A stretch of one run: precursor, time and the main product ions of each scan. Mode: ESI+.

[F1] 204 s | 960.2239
picco 325.205: 25; picco 337.154: 4; picco 339.182: 75;
picco 340.188: 11; picco 341.197: 34; picco 343.212: 16;
picco 345.230: 6; picco 385.190: 4; picco 622.033: 10;
picco 644.011: 100; picco 645.016: 18

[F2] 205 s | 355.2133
picco 90.940: 8; picco 149.042: 5; picco 236.861: 5;
picco 246.920: 6; picco 297.123: 6; picco 313.194: 6;
picco 314.198: 7; picco 355.214: 100

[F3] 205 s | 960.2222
picco 80.911: 6; picco 325.197: 16; picco 338.170: 7;
picco 339.181: 90; picco 340.188: 17; picco 341.196: 82;
picco 342.201: 22; picco 343.206: 6; picco 345.231: 7;
picco 357.191: 11; picco 358.195: 13; picco 522.779: 6;
picco 643.944: 7; picco 644.012: 100; picco 645.015: 31;
picco 820.900: 5

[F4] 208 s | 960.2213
picco 325.200: 9; picco 326.203: 9; picco 337.184: 8;
picco 339.180: 77; picco 340.187: 16; picco 341.162: 10;
picco 341.199: 95; picco 342.198: 15; picco 343.212: 7;
picco 357.194: 13; picco 359.199: 6; picco 622.027: 6;
picco 644.011: 100; picco 645.022: 22

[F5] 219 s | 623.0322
picco 289.930: 6; picco 290.913: 4; picco 331.943: 10;
picco 351.950: 7; picco 373.955: 4; picco 393.963: 17;
picco 413.968: 10; picco 415.966: 11; picco 455.983: 16;
picco 457.980: 6; picco 475.988: 20; picco 477.985: 29;
picco 478.985: 4; picco 540.004: 84; picco 541.006: 10;
picco 558.015: 26; picco 623.032: 100

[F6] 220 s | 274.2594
picco 71.046: 3; picco 84.924: 9; picco 88.040: 9;
picco 102.059: 5; picco 106.053: 5; picco 158.901: 5;
picco 224.921: 2; picco 230.227: 3; picco 256.247: 20;
picco 274.258: 100

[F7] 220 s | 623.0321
picco 269.921: 4; picco 289.928: 5; picco 331.943: 10;
picco 351.948: 8; picco 353.947: 4; picco 373.955: 4;
picco 393.962: 20; picco 395.957: 4; picco 413.970: 14;
picco 415.965: 12; picco 455.983: 16; picco 457.980: 7;
picco 475.990: 20; picco 477.985: 35; picco 540.004: 85;
picco 541.007: 11; picco 558.016: 29; picco 623.032: 100

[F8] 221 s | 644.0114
picco 262.240: 5; picco 264.250: 8; picco 280.251: 5;
picco 323.190: 10; picco 325.202: 100; picco 326.203: 17;
picco 327.149: 5; picco 327.218: 53; picco 328.223: 13;
picco 339.178: 18; picco 340.183: 5; picco 341.200: 53;
picco 342.202: 8; picco 343.215: 22; picco 345.235: 5;
picco 357.186: 5; picco 500.473: 5; picco 502.489: 9;
picco 518.492: 6; picco 520.505: 11; picco 602.021: 8;
picco 644.010: 37

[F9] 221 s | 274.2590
picco 70.027: 3; picco 84.923: 5; picco 88.041: 4;
picco 102.058: 13; picco 106.054: 15; picco 107.053: 2;
picco 148.986: 2; picco 158.904: 3; picco 173.071: 2;
picco 194.922: 2; picco 198.070: 2; picco 230.229: 4;
picco 256.245: 15; picco 274.259: 100

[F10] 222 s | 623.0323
picco 269.923: 4; picco 289.930: 6; picco 291.926: 4;
picco 331.942: 10; picco 351.948: 6; picco 353.947: 4;
picco 393.962: 19; picco 413.970: 12; picco 415.964: 12;
picco 455.981: 15; picco 457.978: 6; picco 475.989: 21;
picco 477.985: 35; picco 540.004: 87; picco 541.006: 9;
picco 558.015: 25; picco 623.032: 100

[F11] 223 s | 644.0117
picco 264.253: 8; picco 323.184: 10; picco 325.203: 100;
picco 326.203: 17; picco 327.182: 7; picco 327.217: 94;
picco 328.224: 36; picco 329.229: 7; picco 339.184: 31;
picco 340.181: 25; picco 341.198: 50; picco 342.203: 17;
picco 343.209: 44; picco 344.190: 8; picco 344.224: 7;
picco 345.231: 11; picco 500.474: 21; picco 520.500: 11;
picco 528.027: 9; picco 602.029: 9; picco 622.061: 7;
picco 644.013: 40

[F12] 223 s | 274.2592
picco 84.924: 3; picco 88.041: 10; picco 95.050: 3;
picco 102.059: 8; picco 105.036: 2; picco 106.055: 9;
picco 124.967: 2; picco 146.042: 2; picco 158.902: 3;
picco 176.912: 3; picco 178.908: 2; picco 191.084: 2;
picco 194.912: 2; picco 204.917: 2; picco 206.907: 3;
picco 212.926: 3; picco 230.227: 3; picco 230.939: 3;
picco 256.248: 21; picco 257.247: 4; picco 274.259: 100

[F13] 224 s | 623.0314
picco 269.920: 4; picco 289.928: 6; picco 290.914: 4;
picco 331.942: 8; picco 351.949: 7; picco 353.945: 4;
picco 393.962: 16; picco 413.969: 12; picco 415.965: 11;
picco 455.981: 18; picco 457.977: 4; picco 475.989: 19;
picco 477.985: 30; picco 540.003: 86; picco 541.006: 8;
picco 558.015: 27; picco 623.032: 100

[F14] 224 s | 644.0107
picco 263.246: 6; picco 264.255: 6; picco 280.253: 7;
picco 325.201: 100; picco 326.205: 19; picco 327.218: 66;
picco 328.221: 19; picco 329.227: 5; picco 339.179: 28;
picco 340.188: 12; picco 341.197: 37; picco 342.200: 13;
picco 343.211: 16; picco 387.174: 5; picco 500.474: 8;
picco 501.484: 8; picco 502.493: 15; picco 503.495: 7;
picco 602.024: 10; picco 617.975: 7; picco 622.025: 7;
picco 644.007: 34

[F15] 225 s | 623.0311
picco 289.928: 5; picco 331.942: 10; picco 351.948: 7;
picco 353.945: 4; picco 393.962: 19; picco 413.970: 11;
picco 415.965: 12; picco 455.981: 15; picco 457.978: 5;
picco 475.990: 18; picco 477.984: 27; picco 478.983: 4;
picco 540.003: 85; picco 541.005: 10; picco 558.014: 23;
picco 623.032: 100

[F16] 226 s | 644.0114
picco 262.237: 6; picco 264.252: 17; picco 323.191: 10;
picco 325.203: 100; picco 326.204: 14; picco 327.218: 64;
picco 328.190: 6; picco 328.225: 11; picco 329.193: 7;
picco 329.229: 6; picco 339.184: 15; picco 341.194: 16;
picco 342.196: 9; picco 343.213: 19; picco 345.231: 8;
picco 359.174: 6; picco 500.473: 6; picco 502.492: 11;
picco 518.489: 8; picco 520.509: 6; picco 602.020: 9;
picco 644.012: 41

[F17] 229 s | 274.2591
picco 84.924: 6; picco 88.040: 7; picco 91.019: 3;
picco 106.055: 16; picco 109.070: 2; picco 131.054: 2;
picco 140.891: 4; picco 147.093: 2; picco 158.903: 4;
picco 174.881: 2; picco 178.910: 4; picco 203.009: 2;
picco 230.223: 2; picco 230.938: 4; picco 255.190: 3;
picco 256.248: 16; picco 257.246: 6; picco 274.258: 100

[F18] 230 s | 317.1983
picco 93.036: 32; picco 95.051: 41; picco 105.038: 60;
picco 107.053: 72; picco 119.054: 100; picco 121.071: 48;
picco 131.056: 43; picco 133.073: 75; picco 143.059: 32;
picco 145.074: 74; picco 147.055: 32; picco 147.091: 50;
picco 149.070: 35; picco 157.076: 66; picco 159.091: 35;
picco 161.070: 58; picco 161.106: 39; picco 171.093: 41;
picco 173.108: 37; picco 175.086: 32; picco 183.091: 60;
picco 185.108: 49

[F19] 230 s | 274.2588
picco 70.028: 3; picco 84.924: 6; picco 88.040: 16;
picco 102.059: 4; picco 105.038: 3; picco 106.055: 6;
picco 140.893: 2; picco 142.056: 2; picco 147.087: 3;
picco 155.059: 3; picco 158.902: 2; picco 163.084: 2;
picco 176.913: 2; picco 230.227: 3; picco 256.248: 27;
picco 257.248: 3; picco 274.259: 100

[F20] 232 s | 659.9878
picco 262.916: 6; picco 288.909: 5; picco 296.247: 5;
picco 325.201: 13; picco 327.216: 8; picco 339.184: 29;
picco 340.184: 10; picco 341.198: 100; picco 342.202: 19;
picco 343.213: 37; picco 344.178: 5; picco 345.228: 10;
picco 355.173: 21; picco 355.217: 38; picco 356.185: 9;
picco 356.215: 11; picco 357.197: 25; picco 359.205: 11;
picco 361.219: 6

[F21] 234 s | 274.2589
picco 84.923: 5; picco 88.041: 13; picco 100.041: 6;
picco 102.058: 10; picco 106.054: 5; picco 136.999: 4;
picco 158.903: 10; picco 176.916: 4; picco 212.216: 6;
picco 212.929: 4; picco 230.230: 8; picco 254.233: 12;
picco 255.237: 5; picco 256.246: 21; picco 274.258: 100

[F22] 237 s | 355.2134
picco 90.942: 11; picco 133.075: 6; picco 159.093: 5;
picco 162.075: 6; picco 197.113: 5; picco 230.123: 6;
picco 238.943: 6; picco 239.992: 5; picco 274.973: 5;
picco 288.914: 5; picco 355.215: 100

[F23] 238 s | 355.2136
picco 90.942: 4; picco 143.058: 5; picco 188.896: 5;
picco 250.921: 4; picco 341.168: 4; picco 353.166: 6;
picco 355.215: 100

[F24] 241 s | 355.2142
picco 90.941: 11; picco 121.071: 5; picco 199.126: 8;
picco 201.024: 5; picco 232.948: 7; picco 241.105: 5;
picco 268.969: 5; picco 273.135: 5; picco 353.159: 10;
picco 355.213: 100

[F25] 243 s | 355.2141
picco 90.941: 5; picco 91.020: 4; picco 105.037: 5;
picco 133.071: 9; picco 143.051: 4; picco 145.037: 6;
picco 197.111: 5; picco 206.912: 6; picco 253.905: 4;
picco 285.119: 4; picco 355.214: 100

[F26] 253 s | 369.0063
picco 133.074: 100; picco 135.085: 63; picco 138.981: 55;
picco 143.057: 54; picco 145.074: 71; picco 154.038: 75;
picco 155.057: 53; picco 273.134: 65; picco 299.938: 56;
picco 318.985: 76; picco 328.988: 76

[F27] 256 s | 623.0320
picco 289.928: 7; picco 331.943: 11; picco 351.950: 7;
picco 393.962: 18; picco 395.958: 4; picco 413.970: 14;
picco 415.966: 12; picco 455.982: 18; picco 457.979: 7;
picco 475.989: 20; picco 477.984: 35; picco 540.004: 88;
picco 541.005: 10; picco 558.016: 29; picco 623.032: 100

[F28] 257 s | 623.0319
picco 289.929: 5; picco 290.912: 4; picco 331.942: 10;
picco 351.950: 7; picco 353.946: 5; picco 393.962: 16;
picco 413.968: 12; picco 415.966: 12; picco 455.982: 18;
picco 457.978: 5; picco 475.989: 19; picco 477.984: 38;
picco 540.004: 86; picco 541.007: 10; picco 558.015: 29;
picco 559.018: 4; picco 623.031: 100

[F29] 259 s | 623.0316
picco 269.922: 5; picco 289.930: 5; picco 331.942: 9;
picco 351.950: 8; picco 393.963: 18; picco 413.969: 11;
picco 415.965: 12; picco 455.980: 15; picco 457.976: 5;
picco 475.989: 17; picco 477.985: 32; picco 478.980: 4;
picco 540.003: 86; picco 541.005: 10; picco 558.014: 28;
picco 623.032: 100

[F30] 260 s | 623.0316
picco 274.917: 4; picco 289.930: 6; picco 290.915: 4;
picco 291.923: 4; picco 331.942: 10; picco 351.950: 9;
picco 353.944: 4; picco 373.955: 4; picco 393.963: 16;
picco 413.969: 15; picco 415.965: 13; picco 455.983: 17;
picco 457.977: 6; picco 475.989: 20; picco 477.984: 32;
picco 478.985: 4; picco 540.004: 83; picco 541.005: 10;
picco 558.015: 26; picco 623.031: 100

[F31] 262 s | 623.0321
picco 289.930: 5; picco 290.914: 4; picco 331.943: 10;
picco 351.949: 8; picco 353.945: 4; picco 393.962: 17;
picco 413.969: 10; picco 415.966: 12; picco 455.982: 16;
picco 457.980: 5; picco 475.988: 16; picco 477.984: 30;
picco 478.981: 4; picco 540.004: 82; picco 541.007: 9;
picco 558.017: 25; picco 623.032: 100

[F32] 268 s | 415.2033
picco 80.913: 4; picco 91.020: 4; picco 107.053: 12;
picco 119.055: 100; picco 120.057: 4; picco 135.053: 15;
picco 220.911: 4; picco 336.907: 4

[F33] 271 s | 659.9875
picco 327.217: 7; picco 328.221: 6; picco 339.183: 29;
picco 340.185: 7; picco 341.197: 100; picco 341.758: 5;
picco 342.198: 24; picco 343.110: 7; picco 343.179: 15;
picco 343.214: 44; picco 345.117: 5; picco 345.195: 12;
picco 355.179: 13; picco 355.212: 20; picco 356.216: 10;
picco 357.193: 21; picco 359.178: 9; picco 359.221: 8;
picco 428.854: 6; picco 454.846: 5; picco 505.249: 4

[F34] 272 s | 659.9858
picco 325.199: 4; picco 339.181: 21; picco 340.190: 7;
picco 341.199: 100; picco 342.200: 33; picco 343.179: 9;
picco 343.211: 14; picco 344.216: 6; picco 345.194: 3;
picco 345.230: 6; picco 355.186: 8; picco 355.212: 14;
picco 356.206: 5; picco 357.194: 10; picco 359.208: 7;
picco 361.233: 2; picco 437.192: 4

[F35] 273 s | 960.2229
picco 325.200: 15; picco 339.181: 52; picco 341.198: 100;
picco 342.203: 20; picco 343.197: 5; picco 357.198: 6;
picco 358.195: 4; picco 622.030: 5; picco 623.026: 4;
picco 626.814: 4; picco 644.013: 79; picco 645.013: 21;
picco 712.809: 4

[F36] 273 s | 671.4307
picco 325.204: 7; picco 341.198: 7; picco 353.160: 4;
picco 353.204: 3; picco 354.205: 2; picco 355.216: 100;
picco 356.216: 25; picco 357.194: 13; picco 358.196: 3;
picco 622.031: 2

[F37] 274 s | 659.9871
picco 211.131: 5; picco 309.165: 6; picco 325.201: 10;
picco 326.199: 6; picco 339.182: 22; picco 340.180: 9;
picco 341.197: 100; picco 342.200: 26; picco 343.182: 9;
picco 343.214: 37; picco 344.177: 6; picco 344.213: 9;
picco 345.186: 8; picco 345.227: 11; picco 355.175: 16;
picco 355.214: 18; picco 357.194: 31; picco 358.192: 7;
picco 359.175: 9; picco 359.210: 5; picco 360.214: 6;
picco 361.221: 8

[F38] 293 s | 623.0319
picco 289.930: 6; picco 331.943: 10; picco 351.950: 9;
picco 353.946: 4; picco 373.955: 4; picco 393.963: 19;
picco 413.969: 12; picco 415.967: 12; picco 455.982: 17;
picco 457.977: 4; picco 475.989: 18; picco 477.984: 32;
picco 540.003: 88; picco 541.006: 9; picco 558.015: 27;
picco 623.031: 100

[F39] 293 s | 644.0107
picco 107.054: 8; picco 262.235: 15; picco 264.255: 28;
picco 280.251: 31; picco 323.193: 9; picco 325.201: 100;
picco 326.209: 16; picco 327.216: 92; picco 328.220: 23;
picco 329.233: 8; picco 339.183: 32; picco 341.198: 26;
picco 342.197: 7; picco 343.213: 18; picco 500.476: 15;
picco 501.489: 8; picco 502.497: 53; picco 503.492: 13;
picco 518.491: 14; picco 520.506: 48; picco 521.512: 18;
picco 644.010: 37

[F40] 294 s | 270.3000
picco 84.925: 1; picco 85.067: 1; picco 102.096: 2;
picco 114.094: 1; picco 114.890: 1; picco 144.063: 1;
picco 147.087: 1; picco 157.079: 1; picco 158.080: 1;
picco 159.091: 1; picco 170.086: 1; picco 173.107: 2;
picco 184.185: 4; picco 185.187: 1; picco 186.198: 28;
picco 187.202: 2; picco 188.897: 1; picco 197.111: 1;
picco 199.127: 1; picco 243.038: 1; picco 270.300: 100

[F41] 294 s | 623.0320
picco 269.922: 5; picco 287.933: 4; picco 289.928: 6;
picco 331.943: 8; picco 333.938: 4; picco 351.950: 8;
picco 353.945: 5; picco 393.963: 21; picco 413.971: 12;
picco 415.966: 10; picco 455.983: 15; picco 457.976: 4;
picco 475.989: 20; picco 477.985: 27; picco 478.985: 4;
picco 540.004: 82; picco 541.006: 10; picco 558.015: 25;
picco 623.032: 100

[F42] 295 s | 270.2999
picco 84.924: 1; picco 85.067: 1; picco 93.038: 1;
picco 102.094: 6; picco 105.039: 1; picco 128.036: 1;
picco 130.047: 1; picco 130.970: 1; picco 145.074: 1;
picco 157.076: 1; picco 169.074: 1; picco 175.123: 1;
picco 184.182: 3; picco 186.199: 32; picco 187.202: 4;
picco 213.150: 1; picco 270.300: 100

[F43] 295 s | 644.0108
picco 95.053: 9; picco 262.236: 31; picco 264.253: 38;
picco 280.246: 22; picco 325.202: 100; picco 326.206: 23;
picco 327.216: 92; picco 328.220: 19; picco 329.196: 12;
picco 339.182: 39; picco 340.180: 11; picco 341.197: 26;
picco 342.202: 13; picco 343.209: 9; picco 500.477: 30;
picco 501.485: 12; picco 502.494: 38; picco 503.499: 24;
picco 518.494: 35; picco 519.485: 15; picco 520.502: 58;
picco 644.010: 38

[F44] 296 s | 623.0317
picco 289.930: 6; picco 291.924: 4; picco 329.946: 5;
picco 331.943: 10; picco 351.950: 6; picco 353.944: 4;
picco 373.956: 4; picco 393.963: 20; picco 395.959: 4;
picco 413.970: 12; picco 415.966: 11; picco 455.981: 17;
picco 457.980: 4; picco 475.989: 21; picco 477.985: 31;
picco 540.003: 86; picco 541.007: 9; picco 558.013: 28;
picco 623.032: 100

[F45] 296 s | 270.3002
picco 85.066: 1; picco 93.032: 1; picco 102.095: 2;
picco 108.056: 1; picco 136.903: 1; picco 145.075: 1;
picco 147.090: 1; picco 157.076: 1; picco 158.901: 1;
picco 171.092: 1; picco 184.185: 4; picco 186.199: 33;
picco 187.203: 4; picco 192.886: 1; picco 200.130: 1;
picco 270.300: 100

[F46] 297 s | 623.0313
picco 269.921: 4; picco 289.929: 6; picco 290.914: 5;
picco 331.942: 11; picco 351.951: 8; picco 393.962: 20;
picco 413.969: 11; picco 415.966: 12; picco 455.982: 16;
picco 457.977: 5; picco 475.989: 17; picco 477.985: 33;
picco 540.003: 85; picco 541.007: 8; picco 558.014: 28;
picco 623.032: 100

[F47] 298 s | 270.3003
picco 84.925: 2; picco 95.051: 2; picco 98.954: 2;
picco 105.035: 3; picco 107.055: 2; picco 119.051: 2;
picco 121.072: 4; picco 134.917: 1; picco 143.053: 1;
picco 148.986: 2; picco 154.917: 1; picco 158.166: 2;
picco 166.998: 1; picco 173.109: 1; picco 184.185: 3;
picco 185.111: 2; picco 186.199: 36; picco 187.204: 5;
picco 188.901: 2; picco 196.927: 1; picco 224.920: 1;
picco 270.300: 100

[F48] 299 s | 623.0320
picco 287.933: 4; picco 289.930: 5; picco 291.923: 4;
picco 329.948: 3; picco 331.942: 10; picco 351.950: 7;
picco 373.957: 4; picco 393.963: 18; picco 413.969: 11;
picco 415.968: 11; picco 455.983: 17; picco 457.977: 5;
picco 475.989: 16; picco 477.986: 33; picco 540.004: 86;
picco 541.007: 9; picco 558.015: 26; picco 623.032: 100

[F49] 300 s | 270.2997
picco 79.017: 3; picco 81.032: 2; picco 102.094: 3;
picco 105.037: 2; picco 119.054: 6; picco 121.073: 3;
picco 130.045: 2; picco 133.074: 2; picco 136.905: 3;
picco 145.073: 2; picco 154.916: 2; picco 159.091: 2;
picco 172.929: 3; picco 183.099: 2; picco 184.184: 3;
picco 186.199: 35; picco 187.202: 3; picco 190.940: 4;
picco 192.887: 3; picco 270.300: 100

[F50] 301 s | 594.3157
picco 98.951: 27; picco 142.000: 7; picco 154.984: 75;
picco 172.997: 19; picco 180.017: 7; picco 234.958: 57;
picco 235.964: 6; picco 252.969: 100; picco 278.004: 9;
picco 289.164: 5; picco 299.279: 8; picco 304.967: 5;
picco 327.017: 5; picco 357.201: 6; picco 379.251: 25;
picco 397.264: 15; picco 515.259: 9; picco 551.274: 17;
picco 594.318: 7

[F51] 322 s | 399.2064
picco 115.929: 15; picco 175.086: 5; picco 294.871: 5;
picco 339.181: 28; picco 340.184: 8; picco 341.203: 5;
picco 346.888: 5; picco 357.187: 5; picco 399.207: 100

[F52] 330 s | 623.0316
picco 289.929: 7; picco 331.941: 11; picco 351.949: 7;
picco 353.946: 4; picco 393.962: 19; picco 413.969: 13;
picco 415.964: 11; picco 455.983: 16; picco 457.979: 6;
picco 475.989: 18; picco 477.985: 32; picco 540.004: 92;
picco 541.005: 10; picco 558.015: 28; picco 623.031: 100

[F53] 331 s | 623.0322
picco 269.921: 4; picco 289.927: 5; picco 290.913: 4;
picco 329.945: 4; picco 331.942: 10; picco 333.938: 4;
picco 351.950: 9; picco 393.963: 22; picco 413.969: 14;
picco 415.965: 14; picco 455.981: 17; picco 457.978: 5;
picco 475.989: 20; picco 477.984: 32; picco 478.986: 4;
picco 540.003: 93; picco 541.005: 9; picco 558.014: 30;
picco 623.032: 100

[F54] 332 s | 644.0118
picco 262.240: 18; picco 263.242: 9; picco 264.254: 75;
picco 265.257: 27; picco 280.249: 39; picco 325.202: 60;
picco 326.204: 14; picco 327.219: 40; picco 328.222: 18;
picco 339.184: 15; picco 341.199: 27; picco 500.482: 32;
picco 501.481: 12; picco 502.494: 96; picco 503.499: 28;
picco 518.495: 19; picco 519.497: 9; picco 520.505: 100;
picco 521.511: 32; picco 522.517: 11; picco 627.525: 9;
picco 644.010: 14

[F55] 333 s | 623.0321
picco 287.935: 4; picco 289.929: 5; picco 331.941: 10;
picco 333.937: 4; picco 351.951: 6; picco 391.967: 4;
picco 393.961: 21; picco 395.958: 4; picco 413.971: 12;
picco 415.965: 12; picco 455.981: 15; picco 457.977: 5;
picco 475.989: 17; picco 477.985: 29; picco 478.984: 4;
picco 540.004: 82; picco 541.007: 9; picco 558.015: 30;
picco 623.032: 100

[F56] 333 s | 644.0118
picco 262.237: 13; picco 264.252: 47; picco 265.256: 12;
picco 280.250: 14; picco 281.255: 7; picco 325.202: 100;
picco 326.207: 29; picco 327.216: 27; picco 328.219: 7;
picco 339.179: 19; picco 340.184: 9; picco 341.195: 31;
picco 343.213: 14; picco 500.484: 19; picco 501.480: 7;
picco 502.495: 60; picco 503.499: 32; picco 518.489: 10;
picco 519.499: 8; picco 520.504: 66; picco 521.509: 24;
picco 644.011: 14

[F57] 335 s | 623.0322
picco 289.929: 5; picco 325.201: 17; picco 331.942: 8;
picco 351.952: 6; picco 353.946: 4; picco 393.962: 15;
picco 395.958: 4; picco 413.968: 10; picco 415.964: 10;
picco 455.982: 15; picco 457.977: 5; picco 475.989: 16;
picco 477.984: 33; picco 540.004: 82; picco 541.007: 11;
picco 558.015: 26; picco 559.018: 4; picco 623.032: 100

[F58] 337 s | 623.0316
picco 289.930: 5; picco 290.913: 4; picco 325.201: 5;
picco 331.943: 8; picco 351.952: 6; picco 393.964: 19;
picco 413.969: 9; picco 415.964: 11; picco 455.982: 14;
picco 457.976: 4; picco 475.989: 16; picco 477.984: 29;
picco 540.003: 85; picco 541.006: 9; picco 558.016: 25;
picco 623.031: 100

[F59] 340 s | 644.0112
picco 121.070: 9; picco 262.237: 16; picco 263.238: 10;
picco 264.252: 90; picco 265.256: 19; picco 280.250: 42;
picco 325.202: 46; picco 326.204: 18; picco 327.218: 58;
picco 339.184: 44; picco 340.186: 17; picco 341.198: 37;
picco 343.214: 14; picco 500.481: 23; picco 501.479: 9;
picco 502.494: 94; picco 503.498: 40; picco 518.491: 40;
picco 519.494: 13; picco 520.505: 100; picco 521.507: 41;
picco 644.011: 15

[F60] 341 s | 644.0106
picco 121.071: 10; picco 256.255: 13; picco 262.234: 26;
picco 264.252: 100; picco 265.255: 14; picco 280.251: 30;
picco 304.896: 11; picco 325.200: 67; picco 327.220: 25;
picco 328.218: 14; picco 339.184: 24; picco 340.182: 11;
picco 341.198: 40; picco 342.200: 14; picco 500.476: 38;
picco 502.495: 97; picco 503.500: 52; picco 518.487: 31;
picco 519.493: 18; picco 520.505: 88; picco 521.504: 37;
picco 644.010: 16

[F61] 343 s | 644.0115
picco 121.071: 11; picco 135.087: 13; picco 256.250: 18;
picco 262.239: 18; picco 264.252: 87; picco 265.258: 11;
picco 280.250: 31; picco 281.252: 12; picco 325.202: 56;
picco 326.204: 19; picco 327.214: 22; picco 339.184: 17;
picco 341.197: 28; picco 500.479: 18; picco 501.477: 11;
picco 502.495: 95; picco 503.495: 30; picco 518.495: 26;
picco 519.492: 12; picco 520.504: 100; picco 521.512: 40;
picco 601.284: 14

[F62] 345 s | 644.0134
picco 256.243: 11; picco 262.236: 24; picco 264.253: 85;
picco 265.258: 16; picco 280.247: 34; picco 281.253: 11;
picco 325.203: 45; picco 326.207: 12; picco 327.219: 34;
picco 339.182: 11; picco 341.200: 25; picco 343.216: 14;
picco 429.268: 16; picco 500.476: 26; picco 502.492: 92;
picco 503.498: 38; picco 518.491: 20; picco 519.494: 15;
picco 520.507: 100; picco 521.505: 26; picco 522.509: 11;
picco 601.289: 34

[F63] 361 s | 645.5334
picco 95.050: 6; picco 135.088: 7; picco 262.236: 27;
picco 264.253: 85; picco 265.253: 23; picco 280.247: 39;
picco 281.250: 8; picco 325.202: 8; picco 326.205: 9;
picco 327.217: 28; picco 341.197: 6; picco 500.476: 31;
picco 501.480: 15; picco 502.493: 100; picco 503.497: 51;
picco 504.500: 11; picco 518.489: 29; picco 519.493: 14;
picco 520.505: 93; picco 521.508: 40; picco 522.514: 10;
picco 627.527: 9

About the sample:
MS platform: maXis
Run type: blank
Method: C18 reverse phase, ESI positive, maXis
Project: Sarcophyton coral samples from Palau
Keywords: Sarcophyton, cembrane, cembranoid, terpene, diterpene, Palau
